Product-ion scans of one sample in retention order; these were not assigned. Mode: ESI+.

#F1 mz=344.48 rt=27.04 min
strong (>30%): 327.1112 326.1168
medium (5-30%): 327.9835 317.0646 316.1220 314.1810 312.1271 308.0880 303.0339 302.0726 301.1957 300.1917 299.0971 298.0817 288.2460 286.1287 285.2292 284.0345 282.1664 272.0557 271.1653 270.2035 259.0590 241.1512 230.0895 217.0663 204.0210 198.9973

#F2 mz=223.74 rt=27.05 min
strong (>30%): 206.0605 205.0483
medium (5-30%): 209.2214 207.0490 196.1837 195.0986 182.9831 182.1938 181.0660 180.0874 179.0256 178.1035 177.1602 168.1327 164.9989 164.0269 163.0231 153.1301 151.9787 150.8776 150.1372 149.0890 139.8180 138.0880 137.0553 123.1198
weak (<5%): 162.0378 156.0966

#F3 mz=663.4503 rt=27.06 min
strong (>30%): 646.1737 608.3751 607.3823 552.1694
medium (5-30%): 647.3995 634.4538 621.3590 620.1876 619.3086 605.3266 553.1027 551.1528 545.5376 537.2767 505.0499 496.3058 481.1761 441.4249 430.2965 390.3189 381.0317
weak (<5%): 645.4352 636.3420 618.3198 580.4028 528.1599 433.2286 356.2644

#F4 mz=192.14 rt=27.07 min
strong (>30%): 177.1238 175.0074 173.9981 164.0741 150.0609 149.0473
medium (5-30%): 189.9946 183.0288 169.9373 165.0920 163.1963 162.0425 159.8856 151.9959 151.0412 148.1075 146.8782 146.1155 136.0728 133.1539 132.0316 122.0412 119.1398 109.9818 108.1183 106.8716 82.8887
weak (<5%): 138.0491

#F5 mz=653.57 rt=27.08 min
strong (>30%): 635.2963 609.3210
medium (5-30%): 636.2143 617.7811 609.9708 608.3601 607.0893 595.4417 593.3533 589.2119 573.2238 571.2079 562.9370 555.2964 551.0173 547.7529 535.2828 530.3595 525.2663 516.5517 493.2369 483.1052 477.2563 461.7210 383.2392 382.1364 369.1687 349.1441

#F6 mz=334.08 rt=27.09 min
strong (>30%): 316.0933 315.1554 306.1487 288.1057
medium (5-30%): 317.1578 305.2467 291.2772 290.1098 289.1676 287.2429 275.0974 272.2194 262.1650

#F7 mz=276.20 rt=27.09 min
strong (>30%): 258.1599
medium (5-30%): 261.1841 259.0563 248.0773 246.2373 244.0502 234.1086 233.1272 232.0887 231.1133 230.0855 218.1776 217.1119 216.2076 215.1957 206.1486 203.9313 203.1136 202.2000 190.0785 188.0880 175.9381 174.0602
weak (<5%): 220.1730 192.0410 191.1472 150.0433 147.9830

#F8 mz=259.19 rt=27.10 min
strong (>30%): 242.0144 241.0866
medium (5-30%): 245.1990 244.0710 243.1108 232.2114 231.0501 230.0741 229.1175 218.0572 217.0592 216.0222 215.0697 214.1395 213.0778 201.0342 200.0889 199.0859 189.1554 188.1228 186.1955
weak (<5%): 240.1038 228.0684 203.8805 187.0502 173.2159 162.0326 147.0536

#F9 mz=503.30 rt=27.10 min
strong (>30%): 486.1174 485.1345 459.1885
medium (5-30%): 487.2790 486.7486 476.1536 475.3301 474.2644 467.1102 461.1524 460.2132 457.2151 445.2296 444.2534 443.2448 442.3887 441.2993 429.2243 393.0708 379.1009 375.0703 358.0408 353.2949 344.2008 336.1619 334.0961 315.2859 314.0542

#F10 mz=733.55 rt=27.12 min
strong (>30%): 716.3338 715.3614 714.8470 698.1857 697.2953 690.2635 605.7252 444.1496 441.2997 421.2515 384.2867 351.2966
medium (5-30%): 717.1583 689.4026 687.4565 646.0112 606.6606 605.1776 587.3625 527.2766 518.2005 503.4880 481.0672 453.1019 452.0842 410.9966 371.1652 286.3254

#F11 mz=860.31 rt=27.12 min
strong (>30%): 842.3575 841.4871 840.8036 830.1586 822.7035 801.7524 799.7567 785.2363 773.7341 742.1896 570.2984 564.3838 544.0571 530.1003 524.2912 493.1698 435.0932 419.1868
medium (5-30%): 815.4973 795.6418 780.2202 727.5673 717.9319 695.5305 601.3829 532.2843 470.2510 418.0732

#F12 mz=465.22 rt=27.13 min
strong (>30%): 447.2315 421.2115
medium (5-30%): 449.3110 448.2573 446.2947 437.2494 436.4316 429.2323 423.1548 422.2843 420.2000 419.2615 418.3074 407.3740 406.1938 405.2419 403.1806 402.2542 397.2522 396.3945 392.3057 391.1693 377.0668 366.1083 349.1898 338.2958 319.0181 278.2004

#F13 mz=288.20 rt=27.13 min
strong (>30%): 270.1733 260.1313
medium (5-30%): 271.1467 261.2626 252.0665 246.0058 245.0958 244.2207 243.1376 242.1331 232.0983 231.0938 230.0722 229.0294 228.0525 227.1635 218.0888 217.2000 216.0501 214.1500 212.1018 202.1512 190.0520 188.0984 176.1644 175.0989 160.0559 128.0739

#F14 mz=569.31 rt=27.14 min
strong (>30%): 552.1610 551.0798
medium (5-30%): 551.6456 550.2480 542.0919 541.2338 533.0633 526.2990 525.2161 510.3840 509.2990 508.3063 501.1376 487.1537 483.2200 472.4353 471.1171 465.2078 432.1820 429.1084 427.2388 415.3347 409.4241 408.0234 369.1967 345.2187 338.0598 262.2421

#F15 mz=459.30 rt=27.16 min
strong (>30%): 442.1975 441.1550
medium (5-30%): 440.2718 432.3215 431.2396 430.2265 427.2778 424.2498 423.1853 416.2832 415.0968 414.1425 413.1540 403.1700 401.1316 400.2262 399.2206 398.1698 397.2745 386.1372 385.2903 379.2785 372.9832 359.2415 334.0367 297.0755 295.2433 283.9487

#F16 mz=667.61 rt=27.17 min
strong (>30%): 650.4323 649.7298 649.1469 629.3499 623.0988 622.2965 609.1186 607.2432 535.1271 520.9501 498.1291 491.2868 373.0724 344.3228
medium (5-30%): 638.1559 631.4008 624.2946 620.5333 553.3773 547.5035 521.4762 507.1039 477.7174 387.0956 357.2491 354.1934 345.1007 343.2604

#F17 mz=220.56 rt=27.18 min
strong (>30%): 203.1024 202.1346
medium (5-30%): 211.1938 205.1874 204.2399 193.0679 192.1475 191.0074 190.0652 188.0420 179.0758 178.0446 177.1536 176.0474 175.0006 174.0844 165.1562 164.0738 163.1517 162.0081 161.0387 160.2012 151.0343 149.9613 149.0311 138.0041 136.9861 134.9442

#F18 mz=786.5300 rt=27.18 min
strong (>30%): 768.2990 663.0842
medium (5-30%): 758.3439 742.9375 706.0211 701.0685 685.6093 684.4780 670.2104 663.6653 650.6082 607.1299 586.3097 565.2324 561.2126 519.1702 507.3907 505.1453 491.0568 479.1035 442.1442 423.0986 413.4052 402.4814 390.3538 383.0868 345.1822 332.2407

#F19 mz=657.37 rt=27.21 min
strong (>30%): 640.2861 639.1793 621.1937 613.3358
medium (5-30%): 655.7944 638.2965 630.5327 629.4710 612.5403 611.1155 599.3730 598.5652 598.0517 575.3395 557.2552 556.2097 529.2714 507.3702 498.8019 481.0712 472.2906 464.5620 459.4525 407.0819 369.3727 345.1713 329.3427 240.0830

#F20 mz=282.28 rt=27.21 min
strong (>30%): 265.1752 264.0649 247.1680
medium (5-30%): 255.2489 254.0866 240.2012 238.0822 237.0739 236.1637 226.1395 224.1940 223.1078 222.1761 212.2064 198.0358 191.1561 184.0979 167.1216 163.0726 149.0174 134.9773
weak (<5%): 246.1428 241.0657 239.0182 156.0032 153.1124 151.0451 95.0473

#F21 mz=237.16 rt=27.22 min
strong (>30%): 219.0451 165.1860
medium (5-30%): 221.9852 220.0041 209.1319 208.0788 207.0393 195.0757 194.1192 193.0613 191.1566 181.1072 179.1536 178.0843 177.0697 151.9102 139.9907
weak (<5%): 220.7424 206.1169 196.1741 167.1986 163.9981 163.1702 155.9346 147.0755 136.0176 123.0096 110.9937

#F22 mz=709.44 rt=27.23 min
strong (>30%): 691.2839 673.2103 665.4498 664.2603
medium (5-30%): 681.2328 679.3506 651.2754 647.2190 641.1427 632.5615 623.2914 621.8133 595.4633 565.3259 563.3296 548.2977 535.3198 527.2489 503.3863 481.2735 479.4741 477.2456 435.2868 431.0159 405.2468 390.4173 373.1999 337.2896

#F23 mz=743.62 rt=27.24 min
strong (>30%): 725.3676 685.3970 681.3498 672.5266 430.2349
medium (5-30%): 726.5122 725.9885 707.3839 700.4597 699.5640 697.1273 683.5226 597.9849 597.3625 589.7086 569.3336 519.3745 512.5127 455.2928 453.0876 437.0423 421.4139 389.3249 381.2569 378.0110 375.2855 333.0945 297.3198

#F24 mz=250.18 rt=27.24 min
strong (>30%): 232.1001
medium (5-30%): 240.9793 235.0915 233.0570 222.1728 208.1500 206.0716 205.1462 204.1200 192.0195 191.0292 190.1192 179.0017 178.2270
weak (<5%): 218.2183 214.2495 209.0981 207.0189 194.1501 193.1790 177.1940 176.1041 165.0217 164.0910 152.0532 149.9627 148.1670 136.9365

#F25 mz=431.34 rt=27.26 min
strong (>30%): 413.1606
medium (5-30%): 415.1827 414.1750 404.1754 403.1976 395.2735 389.2935 388.2164 387.1346 386.2091 385.1227 373.1852 372.0949 345.1815
weak (<5%): 399.2115 390.1767 374.2096 371.2201 370.1036 369.1607 357.1392 355.1311 329.3058 321.0933 294.2630 287.1396 259.2554 246.2628

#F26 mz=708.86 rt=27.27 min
strong (>30%): 691.1899 663.3748
medium (5-30%): 691.7894 690.1475 681.4986 680.2672 673.2496 672.2216 665.2255 664.4216 662.7618 651.4803 649.3875 648.2636 623.1446 619.5525 581.1608 554.1926 546.3079 535.3744 526.2191 522.1285 498.3289 467.2618 394.9769 357.1771 333.1309 235.1338

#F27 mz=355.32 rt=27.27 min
strong (>30%): 338.1581 337.1551 314.1661 313.2021
medium (5-30%): 340.3056 339.1050 332.1035 331.0063 328.1781 327.1268 319.1292 312.1728 311.2493 310.2502 309.1757 297.1786 296.1234 295.1080 283.1542 282.1666 241.2077 224.1417
weak (<5%): 323.2650 320.1187 298.1292 293.1097 281.1685 267.1160

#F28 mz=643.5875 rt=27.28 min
strong (>30%): 626.2828 625.2549 599.2940 583.4053
medium (5-30%): 615.3575 608.2761 607.3753 600.1702 586.3426 584.6418 584.0788 582.2847 581.3907 562.9586 559.3947 540.3965 530.6276 528.9182 517.5105 516.2384 487.4341 467.4014 457.2921 443.2622 428.3076 386.0750 313.1357 281.1696

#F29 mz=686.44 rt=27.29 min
strong (>30%): 669.2579 668.3298 640.2634 624.2982
medium (5-30%): 667.4056 659.3248 658.3937 643.1838 642.6263 626.5485 613.1768 612.0961 565.5338 540.0520 538.2625 530.5287 525.3076 517.3907 510.4030 498.0022 469.5343 436.2023 427.2231 377.9745 352.0495 340.1513 333.3939 276.7112

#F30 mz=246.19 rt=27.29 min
strong (>30%): 229.1013 228.1956 218.1079
medium (5-30%): 231.2026 217.0805 216.2341 215.0811 210.1385 205.2508 204.1313 203.0385 202.1610 201.0781 200.1389 190.2423 188.2001 187.1838 186.1248 176.1769 174.1716 173.1455 169.0328 158.1556
weak (<5%): 177.9280 175.1383 163.1358 162.1066 148.1353

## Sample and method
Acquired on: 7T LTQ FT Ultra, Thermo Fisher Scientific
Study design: Dissolved organic matter in reef seawater was profiled to test how sponge metabolism changes its composition. Seawater entering (inhalant) and exiting (exhalent) two Caribbean sponge species was compared with off reef seawater.
Sample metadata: method: reverse phase LC, positive ESI, FT-ICR; run type: pooled QC
Project: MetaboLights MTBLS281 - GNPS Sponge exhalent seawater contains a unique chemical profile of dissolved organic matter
